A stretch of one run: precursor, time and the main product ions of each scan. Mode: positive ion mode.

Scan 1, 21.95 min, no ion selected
strong (>30%): 692.6161 816.6841 817.7869
medium (5-30%): 693.4308 806.7438 808.8156 818.7822 819.7433 834.6293 835.7358

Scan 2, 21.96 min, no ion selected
strong (>30%): 692.4884 816.7402 817.7136 820.6712
medium (5-30%): 615.3543 693.5126 818.7975 832.7872 833.7853 834.5234

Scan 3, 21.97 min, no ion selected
strong (>30%): 692.5521 816.6845 817.5833 818.6298
medium (5-30%): 662.5845 790.7283 831.5863 834.8096 837.9036 899.7500

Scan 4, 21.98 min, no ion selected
strong (>30%): 692.4741 816.6868 817.8440 818.8442
medium (5-30%): 693.4589 791.6594 806.8874 819.7183 832.7192 834.7878

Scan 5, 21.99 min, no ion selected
strong (>30%): 692.6321 816.7981 817.8236 818.5809 834.6866
medium (5-30%): 693.5596 734.8373 807.7281 821.2181 832.7563

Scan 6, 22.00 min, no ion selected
strong (>30%): 623.2413 657.2542 660.1678
medium (5-30%): 614.4167 618.5000 619.8333 631.7500 642.5000
weak (<5%): 666.4955

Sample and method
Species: Mus musculus
Mass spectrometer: TSQ Altis
Preparation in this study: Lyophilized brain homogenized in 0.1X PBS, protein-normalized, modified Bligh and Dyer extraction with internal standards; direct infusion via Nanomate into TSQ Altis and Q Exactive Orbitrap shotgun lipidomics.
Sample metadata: material: cerebrum (brain); treatment: control diet (OpenStandard Diet); chromatography: None (Direct infusion); sample source: Cerebrum
Dataset: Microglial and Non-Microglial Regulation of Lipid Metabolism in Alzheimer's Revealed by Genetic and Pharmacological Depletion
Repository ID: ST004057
